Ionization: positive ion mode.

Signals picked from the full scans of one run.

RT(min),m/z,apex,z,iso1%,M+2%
0.90,138.055,2.6e2,-,-,-
0.91,263.018,4.2e2,-,-,-
0.92,161.096,6.8e1,-,-,-
0.93,261.041,7.2e1,-,-,-
0.94,543.136,1.2e3,1,24,10
0.94,382.086,6.7e2,-,-,-
0.94,343.127,4.4e2,1,14,-
0.94,127.039,4.3e2,-,-,-
0.94,145.051,2.8e2,-,-,-
0.94,365.109,2.7e2,-,-,-
0.94,363.074,2.6e2,1,19,-
0.94,685.245,1.9e2,1,31,-
0.94,523.195,1.8e2,-,-,-
0.94,361.141,1.7e2,-,-,-
0.94,289.095,1.7e2,-,-,-
0.94,326.121,1.5e2,-,-,-
0.94,271.085,8.6e1,-,-,-
0.94,109.031,8.3e1,-,-,-
0.94,900.212,6.9e1,-,-,-
0.94,883.270,6.3e1,2,101,-
0.95,705.188,3.3e2,1,35,-
0.95,505.180,2.8e2,-,-,-
0.95,163.063,1.5e2,-,-,-
0.95,123.056,1.1e2,-,-,-
0.96,382.084,7.0e2,-,-,-
0.96,348.072,6.2e2,-,-,-
0.96,276.125,1.9e2,-,-,-
0.96,490.184,1.6e2,1,23,-
0.96,712.203,1.0e2,-,-,-
0.96,484.119,7.6e1,-,-,-
0.96,381.066,2.9e3,-,-,-
0.96,383.084,5.3e2,-,-,-
0.96,723.204,4.0e2,1,22,16
0.96,1065.326,2.0e2,1,27,16
0.96,738.158,1.9e2,1,56,-
0.96,1407.442,1.0e2,-,-,-
0.96,576.107,1.0e2,-,-,-
0.96,541.144,8.9e1,2,38,-
0.96,476.165,8.1e1,-,-,-
0.96,558.090,7.9e1,-,-,-
0.96,1066.321,7.1e1,-,-,-
0.96,279.054,6.5e1,-,-,-
0.98,396.041,1.1e2,-,-,-
1.00,859.124,7.2e1,-,-,-
1.00,517.015,6.8e1,-,-,-
1.01,118.088,6.4e1,-,-,-
1.10,277.978,8.4e1,-,-,-
1.28,118.087,9.0e1,-,-,-
1.30,161.092,6.3e1,-,-,-
1.31,348.074,4.9e2,-,-,-
1.34,185.011,8.6e1,-,-,-
1.37,169.015,6.3e1,-,-,-
1.41,150.060,1.1e2,-,-,-
1.43,133.035,7.2e1,-,-,-
1.47,169.013,2.5e2,-,-,-
1.47,337.092,2.2e2,-,-,-
1.47,242.995,1.6e2,-,-,-
1.47,113.026,8.5e1,-,-,-
1.47,143.036,7.8e1,-,-,-
1.48,337.097,1.6e2,2,26,-
1.48,449.985,9.1e1,-,-,-
1.48,222.063,6.4e1,-,-,-
1.49,393.988,1.9e2,-,-,-
1.49,139.004,1.7e2,-,-,-
1.49,438.982,1.3e2,-,-,-
1.50,129.019,1.9e2,-,-,-
1.50,111.010,6.4e1,-,-,-
1.58,130.052,6.5e1,1,6,-
1.62,141.960,6.5e1,-,-,-
1.66,123.045,1.9e2,-,-,-
1.66,322.087,1.0e2,-,-,-
1.68,165.054,1.8e2,-,-,-
1.69,322.090,9.1e1,-,-,-
1.79,141.962,6.5e1,-,-,-
1.83,332.139,9.9e1,-,-,-
1.84,113.036,9.9e1,-,-,-
1.87,182.081,3.7e2,1,13,-
1.87,165.055,2.7e2,-,-,-
1.87,613.165,2.6e2,1,22,-
1.87,136.077,1.5e2,-,-,-
1.88,307.081,3.3e2,-,-,-
1.88,101.024,1.3e2,-,-,-
1.88,484.122,1.3e2,1,18,-
1.88,307.587,1.1e2,-,-,-
1.88,355.083,6.7e1,-,-,-
1.88,130.054,6.6e1,-,-,-
1.89,289.975,6.9e1,-,-,-
1.95,132.102,2.0e2,-,-,-
1.97,268.099,1.1e3,-,-,-
1.97,269.112,2.2e2,-,-,-
1.98,136.063,2.2e2,1,12,-
2.03,132.103,2.5e2,1,12,-
2.04,152.060,8.2e1,-,-,-
2.19,158.962,6.8e1,-,-,-
2.36,158.964,7.9e1,-,-,-
2.47,158.962,8.1e1,-,-,-
2.55,166.085,4.3e2,1,13,-
2.55,120.080,3.4e2,-,-,-
2.71,158.963,8.7e1,-,-,-
2.81,113.966,6.4e1,-,-,-
2.93,474.178,2.0e2,-,-,-
3.15,448.200,2.1e2,-,-,-
3.20,188.071,2.8e2,-,-,-
3.20,205.099,1.1e2,-,-,-
3.26,561.248,1.4e2,-,-,-
3.35,158.964,8.0e1,-,-,-
3.61,581.151,2.1e3,1,27,-
3.65,177.056,9.5e1,-,-,-
3.70,158.964,1.0e2,-,-,-
3.80,634.071,6.4e1,-,-,-
3.81,582.159,1.7e3,1,25,6
3.81,580.149,1.5e2,-,-,-
3.81,613.152,1.1e2,-,-,-
3.81,563.145,9.9e1,1,28,-
3.81,579.147,7.0e1,-,-,-
3.89,565.157,2.4e3,1,28,-
3.90,547.149,6.8e1,-,-,-
3.91,233.089,6.6e1,-,-,-
3.92,665.088,7.5e1,-,-,-
3.93,611.163,3.5e3,1,29,7
3.93,664.082,8.8e1,-,-,-
3.93,610.157,8.7e1,-,-,-
3.93,449.112,7.9e1,-,-,-
3.93,643.158,7.6e1,-,-,-
4.06,1129.320,9.8e1,1,48,-
4.07,566.162,2.2e3,1,23,5
4.07,547.146,2.0e2,1,29,-
4.08,957.146,7.0e1,-,-,-
4.09,340.078,4.3e2,-,-,-
4.09,731.049,6.8e1,-,-,-
4.09,434.020,6.7e1,-,-,-
4.10,437.999,8.4e1,-,-,-
4.10,611.173,6.8e1,-,-,-
4.12,449.111,7.5e2,1,26,-
4.16,565.155,3.4e3,1,29,8
4.17,547.153,1.2e2,-,-,-
4.25,236.183,2.9e2,-,-,-
4.29,595.167,3.6e3,1,31,8
4.29,433.119,1.3e2,1,14,-
4.34,480.227,2.5e2,1,28,-
4.35,158.963,9.8e1,-,-,-
4.39,757.204,2.5e3,1,35,12
4.40,565.163,6.8e1,-,-,-
4.41,787.216,2.5e3,1,36,13
4.41,482.243,2.0e2,-,-,-
4.42,625.179,3.3e3,1,28,9
4.42,790.218,7.6e1,-,-,-
4.42,678.100,7.0e1,-,-,-
4.45,535.148,1.7e2,-,-,-
4.46,480.227,2.2e2,1,28,-
4.50,482.245,1.2e2,-,-,-
4.52,158.966,1.0e2,-,-,-
4.52,683.151,4.1e2,1,35,-
4.54,595.178,7.3e1,-,-,-
4.56,433.116,1.1e2,-,-,-
4.64,339.074,1.9e2,1,16,-
4.65,503.195,4.2e2,1,27,6
4.65,323.135,7.6e1,-,-,-
4.66,757.205,1.3e2,-,-,-
4.66,311.134,1.2e2,-,-,-
4.69,147.048,7.7e1,-,-,-
4.69,331.156,7.5e1,-,-,-
4.72,463.129,8.4e1,-,-,-
4.73,449.114,1.0e2,-,-,-
4.74,339.078,8.3e1,-,-,-
4.78,158.966,9.5e1,-,-,-
4.85,801.231,2.7e3,1,40,11
4.85,804.232,8.5e1,-,-,-
4.86,741.207,1.9e3,1,37,10
4.87,771.221,4.5e3,1,35,10
4.87,331.084,3.6e2,-,-,-
4.87,493.139,3.5e2,1,25,-
4.87,177.059,7.4e1,-,-,-
4.91,655.196,1.6e2,-,-,-
4.95,515.157,7.0e1,-,-,-
5.03,639.198,7.8e2,1,31,-
5.06,609.189,7.7e1,1,37,-
5.10,577.162,1.9e2,1,30,11
5.12,625.184,1.3e2,-,-,-
5.12,741.207,2.1e2,1,39,-
5.17,771.223,1.7e2,1,39,-
5.23,353.090,1.8e2,-,-,-
5.26,859.199,2.8e2,1,44,-
5.29,493.130,2.9e3,1,29,-
5.29,1038.183,6.4e1,-,-,-
5.30,985.276,2.8e2,-,-,-
5.30,829.196,7.5e1,-,-,-
5.30,492.134,6.9e1,-,-,-
5.32,214.183,6.5e1,-,-,-
5.33,463.128,1.7e2,1,24,-
5.34,507.117,6.4e1,1,30,-
5.41,141.961,6.7e1,-,-,-
5.51,831.238,1.1e2,-,-,-
5.52,493.139,1.8e2,-,-,-
5.53,719.225,2.3e2,-,-,-
5.53,515.160,7.4e1,1,42,-
5.54,689.215,2.6e2,1,35,-
5.66,128.955,6.5e1,-,-,-
5.67,801.227,1.1e2,1,46,19
5.70,141.963,6.5e1,-,-,-
5.72,689.215,2.4e2,1,43,-
5.78,411.046,8.1e1,1,21,-
6.25,141.962,7.1e1,-,-,-
6.33,130.970,6.4e1,-,-,-
6.33,141.960,6.4e1,-,-,-
6.38,557.172,1.6e2,1,35,-
6.38,761.238,3.2e2,-,-,-
6.41,796.277,7.6e1,-,-,-
6.43,762.243,1.4e2,1,33,-
6.43,128.954,6.6e1,-,-,-
6.75,130.970,7.0e1,-,-,-
6.90,158.963,1.5e2,1,12,-
7.05,158.966,1.2e2,-,-,-
7.06,527.164,7.1e1,-,-,-
7.10,331.086,1.4e2,-,-,-
7.12,275.204,1.9e2,-,-,-
7.14,293.217,1.0e2,-,-,-
7.17,364.140,6.5e1,-,-,-
7.33,141.962,8.3e1,-,-,-
7.35,111.020,9.2e1,-,-,-
7.43,113.966,7.9e1,-,-,-
7.43,130.970,6.3e1,-,-,-
7.53,295.232,1.2e2,-,-,-
7.53,195.140,9.3e1,-,-,-
7.53,277.221,9.2e1,-,-,-
7.64,195.142,8.2e1,-,-,-
7.64,179.145,1.2e2,1,16,-
7.64,161.133,8.6e1,-,-,-
7.65,161.135,1.1e2,-,-,-
7.83,141.965,7.0e1,-,-,-
7.90,549.312,9.7e1,-,-,-
7.93,128.954,6.5e1,-,-,-
7.95,141.962,7.3e1,-,-,-
8.11,141.961,8.2e1,-,-,-
8.22,128.955,6.6e1,-,-,-
8.39,113.966,8.3e1,-,-,-
8.44,141.960,7.0e1,-,-,-
8.50,141.964,7.4e1,-,-,-
8.60,141.964,7.3e1,-,-,-
8.62,158.963,1.4e2,-,-,-
8.86,141.962,8.3e1,1,12,-
9.05,432.242,1.5e2,1,27,-
9.06,387.184,3.7e2,1,28,-
9.06,418.227,9.7e1,1,29,-
9.07,418.232,9.1e1,1,31,-
9.16,130.967,6.5e1,-,-,-
9.67,141.962,7.1e1,-,-,-
9.81,158.963,1.2e2,-,-,-
9.86,141.964,7.2e1,-,-,-
10.26,353.271,9.1e1,-,-,-
10.32,141.961,6.6e1,-,-,-
10.43,518.329,2.8e2,1,28,-
10.55,353.272,8.6e1,-,-,-
10.58,141.964,7.5e1,-,-,-
10.61,476.282,8.7e1,1,27,-
10.71,518.333,1.4e2,-,-,-
10.74,518.327,1.3e2,-,-,-
10.81,113.966,6.9e1,-,-,-
10.82,141.962,7.2e1,-,-,-
10.93,277.220,1.3e2,-,-,-
11.08,333.245,1.7e2,1,24,-
11.15,478.298,1.9e2,1,31,-
11.20,520.343,6.7e2,1,28,-
11.26,141.962,6.4e1,-,-,-
11.26,158.964,8.0e1,-,-,-
11.27,579.288,6.8e1,-,-,-
11.34,522.302,8.8e1,-,-,-
11.42,478.298,2.3e2,1,29,6
11.43,487.253,7.4e1,1,38,-
11.46,335.262,1.1e2,1,24,-
11.47,520.344,5.3e2,1,32,-
11.47,522.314,8.6e1,-,-,-
11.48,520.341,5.2e2,1,33,-
11.80,141.966,6.7e1,-,-,-
11.98,484.391,6.6e1,-,-,-
12.00,401.289,9.6e1,-,-,-
12.01,357.263,7.3e1,-,-,-
12.02,380.341,8.6e1,1,23,-
12.02,379.312,6.8e1,-,-,-
12.03,401.295,9.0e1,-,-,-
12.14,380.341,7.9e1,-,-,-
12.14,496.343,2.0e2,1,31,-
12.23,522.362,8.9e1,-,-,-
12.30,141.963,6.7e1,-,-,-
12.50,141.965,6.9e1,-,-,-
12.52,522.360,6.9e1,-,-,-
12.64,139.989,6.8e1,-,-,-
12.92,337.280,7.7e1,1,25,-
13.24,139.991,7.6e1,-,-,-
13.43,139.990,8.2e1,-,-,-
13.57,312.266,6.9e1,-,-,-
13.57,447.257,6.9e1,-,-,-
13.58,465.269,9.2e1,-,-,-
13.60,311.261,2.6e2,-,-,-
13.74,100.511,8.1e1,-,-,-
13.80,465.273,6.4e1,-,-,-
14.01,139.990,8.6e1,-,-,-
14.01,184.988,6.7e1,-,-,-
14.12,143.962,6.8e1,-,-,-
14.28,143.963,7.3e1,-,-,-
14.65,243.888,7.0e1,-,-,-
14.65,256.268,6.5e1,-,-,-
14.66,447.255,1.3e2,-,-,-
14.66,465.268,1.2e2,-,-,-
14.67,143.965,7.3e1,-,-,-
14.68,637.314,9.3e1,-,-,-
14.76,143.962,6.8e1,-,-,-
14.92,143.961,8.7e1,-,-,-
14.93,243.890,1.1e2,-,-,-
14.94,447.260,7.3e1,-,-,-
14.99,184.988,9.7e1,-,-,-
15.01,141.987,9.1e1,-,-,-
15.02,243.887,1.1e2,-,-,-
15.11,112.016,4.4e2,-,-,-
15.12,113.017,1.0e2,-,-,-
15.13,313.279,7.9e1,-,-,-
15.14,141.982,1.2e2,-,-,-
15.15,184.988,1.4e2,-,-,-
15.17,111.016,8.3e2,-,-,-
15.17,139.990,2.3e2,-,-,-
15.17,100.013,7.2e1,-,-,-
15.18,100.509,2.5e2,-,-,-
15.19,313.277,7.5e1,-,-,-
15.20,112.519,1.1e2,-,-,-
15.21,243.887,1.1e2,-,-,-
15.22,140.996,8.4e1,-,-,-
15.24,143.963,1.3e2,-,-,-
15.26,111.523,1.6e2,-,-,-
15.35,141.984,1.0e2,-,-,-
15.37,524.526,6.4e1,-,-,-
15.38,536.521,6.3e1,-,-,-
15.39,182.968,6.6e1,-,-,-
15.43,182.965,6.4e1,-,-,-
15.46,564.558,6.7e1,1,55,-
15.52,576.555,6.3e1,-,-,-
15.53,564.552,6.4e1,-,-,-
15.54,578.572,8.2e1,-,-,-
15.55,580.588,6.6e1,-,-,-
15.58,552.562,7.1e1,-,-,-
15.59,538.537,6.8e1,-,-,-
15.60,141.987,6.5e1,-,-,-
15.61,338.344,3.1e2,-,-,-
15.61,339.352,1.1e2,-,-,-
15.64,524.523,6.4e1,1,54,-
15.64,608.621,6.6e1,-,-,-
15.64,620.611,6.4e1,-,-,-
15.65,550.536,7.1e1,-,-,-
15.68,339.345,9.9e1,-,-,-
15.69,338.344,3.8e2,1,25,-
15.69,406.332,2.0e2,1,35,-
15.69,384.353,1.3e2,-,-,-
15.69,608.613,7.2e1,-,-,-
15.70,536.526,6.5e1,-,-,-
15.72,580.578,7.6e1,-,-,-
15.72,634.625,6.9e1,-,-,-
15.73,550.541,7.5e1,-,-,-
15.73,552.551,7.4e1,-,-,-
15.73,606.606,7.3e1,-,-,-
15.73,582.590,6.5e1,-,-,-
15.73,620.619,6.3e1,-,-,-
15.75,594.601,6.7e1,1,56,-
15.79,596.616,6.9e1,-,-,-
15.80,566.569,9.6e1,-,-,-
15.80,568.588,6.7e1,-,-,-
15.81,395.224,9.8e1,1,23,-
15.82,578.571,8.5e1,-,-,-
15.84,592.587,9.0e1,-,-,-
15.84,564.549,7.8e1,-,-,-
15.86,590.574,7.4e1,-,-,-
15.86,634.630,8.1e1,1,49,-
15.88,608.620,8.3e1,-,-,-
15.89,576.555,7.6e1,-,-,-
15.89,538.543,6.4e1,-,-,-
15.90,594.596,7.2e1,-,-,-
15.90,650.661,6.7e1,1,58,-
15.90,582.599,6.5e1,-,-,-
15.90,524.523,6.5e1,-,-,-
15.90,632.619,6.5e1,-,-,-
15.91,622.631,7.2e1,-,-,-
15.91,548.524,6.4e1,-,-,-
15.91,610.619,7.7e1,-,-,-
15.93,406.335,7.3e1,-,-,-
15.95,592.589,9.3e1,-,-,-
15.95,594.602,8.1e1,-,-,-
15.96,606.604,8.3e1,-,-,-
15.97,578.573,9.4e1,1,51,-
15.97,284.297,1.6e2,1,23,-
15.97,620.620,8.3e1,-,-,-
15.97,632.613,7.1e1,-,-,-
15.97,618.596,7.1e1,1,63,-
15.97,143.963,6.6e1,-,-,-
15.98,564.556,9.4e1,-,-,-
16.00,590.572,7.5e1,-,-,-
16.02,580.586,9.0e1,-,-,-
16.02,538.536,7.2e1,-,-,-
16.02,664.669,6.6e1,-,-,-
16.03,311.320,1.3e2,-,-,-
16.03,568.582,8.1e1,-,-,-
16.04,310.312,5.3e2,-,-,-
16.06,524.523,6.9e1,-,-,-
